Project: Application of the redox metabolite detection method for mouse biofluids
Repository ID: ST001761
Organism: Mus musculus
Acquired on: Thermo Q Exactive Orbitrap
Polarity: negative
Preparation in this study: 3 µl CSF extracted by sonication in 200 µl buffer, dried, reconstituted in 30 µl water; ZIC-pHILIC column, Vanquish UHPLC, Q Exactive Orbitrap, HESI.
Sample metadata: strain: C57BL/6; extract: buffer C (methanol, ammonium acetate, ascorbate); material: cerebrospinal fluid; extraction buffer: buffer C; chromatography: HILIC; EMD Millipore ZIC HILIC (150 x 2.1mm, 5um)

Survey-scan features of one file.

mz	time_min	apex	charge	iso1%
145.087	15.77	2.1e4	-	-
223.076	15.77	2.0e4	-	-
111.028	15.77	1.8e4	-	-
395.969	15.80	3.5e4	-	-
306.985	15.80	2.5e4	-	-
168.961	15.80	2.4e4	-	-
396.961	15.80	2.3e4	-	-
182.964	15.80	1.9e4	-	-
94.030	15.80	1.7e4	-	-
292.891	15.80	1.7e4	-	-
351.057	15.82	3.5e4	-	-
150.938	15.82	2.0e4	-	-
163.025	15.82	1.9e4	-	-
109.029	15.82	1.8e4	-	-
352.895	15.82	1.7e4	-	-
166.051	15.82	1.7e4	-	-
262.908	15.85	1.0e5	-	-
121.041	15.85	3.4e4	-	-
125.097	15.85	1.9e4	-	-
170.082	15.85	1.7e4	-	-
224.083	15.88	4.6e4	-	-
201.113	15.88	2.4e4	-	-
122.968	15.90	1.4e5	-	-
134.047	15.93	3.1e4	-	-
351.057	15.95	6.4e4	-	-
332.063	15.95	1.8e4	-	-
138.020	15.95	1.2e5	-	-
177.029	15.95	2.9e4	-	-
127.040	15.95	2.7e4	-	-
130.051	15.95	2.0e4	-	-
183.103	15.98	2.9e4	-	-
346.878	15.98	1.9e4	-	-
181.087	15.98	1.8e4	-	-
372.067	15.98	1.7e4	-	-
169.087	16.00	4.4e4	-	-
112.988	16.00	2.2e4	-	-
163.113	16.00	2.2e4	-	-
201.077	16.00	1.9e4	-	-
151.076	16.00	1.8e4	-	-
254.221	16.00	1.7e4	-	-
179.989	16.00	1.7e4	-	-
127.004	16.03	6.7e4	-	-
141.056	16.03	1.7e4	-	-
364.991	16.05	2.3e4	-	-
396.961	16.05	2.2e4	-	-
153.031	16.05	2.2e4	-	-
123.045	16.05	1.7e4	-	-
212.075	16.05	1.6e4	-	-
194.082	16.08	3.3e4	-	-
136.033	16.08	2.1e4	-	-
198.004	16.08	2.0e4	-	-
139.077	16.08	1.7e4	-	-
93.019	16.10	4.0e4	-	-
143.035	16.10	2.4e4	-	-
149.061	16.10	2.3e4	-	-
144.030	16.10	1.9e4	-	-
166.066	16.10	1.9e4	-	-
96.960	16.10	1.8e4	-	-
96.977	16.13	7.1e4	-	-
188.954	16.13	2.2e4	-	-
174.955	16.15	2.1e4	-	-
74.025	16.15	1.9e4	-	-
173.118	16.15	1.7e4	-	-
221.182	16.18	2.5e4	-	-
125.061	16.18	2.3e4	-	-
128.997	16.18	1.9e4	-	-
410.837	16.20	2.6e4	-	-
118.009	16.23	2.6e4	-	-
138.942	16.23	2.6e4	-	-
187.061	16.23	2.1e4	-	-
97.030	16.23	1.9e4	-	-
234.158	16.25	2.2e4	-	-
239.140	16.25	1.9e4	-	-
149.061	16.25	1.8e4	-	-
140.978	16.28	1.3e5	-	-
163.077	16.28	2.3e4	-	-
166.023	16.28	2.1e4	-	-
139.015	16.28	1.6e4	-	-
332.897	16.30	4.1e4	-	-
213.143	16.30	2.0e4	-	-
144.030	16.30	1.9e4	-	-
220.147	16.33	3.3e4	-	-
364.991	16.33	2.5e4	-	-
151.077	16.33	2.4e4	-	-
151.051	16.33	2.2e4	-	-
332.063	16.35	3.5e4	-	-
306.986	16.35	4.0e4	-	-
198.990	16.35	2.9e4	-	-
294.179	16.35	2.4e4	-	-
163.025	16.35	2.4e4	-	-
173.009	16.35	2.3e4	-	-
125.097	16.35	2.2e4	-	-
159.103	16.35	2.1e4	-	-
262.153	16.35	1.8e4	-	-
123.902	16.35	1.7e4	-	-
154.972	16.35	1.7e4	-	-
234.933	16.35	1.6e4	-	-
320.896	16.38	3.6e4	-	-
157.051	16.38	2.3e4	-	-
130.051	16.38	1.8e4	-	-
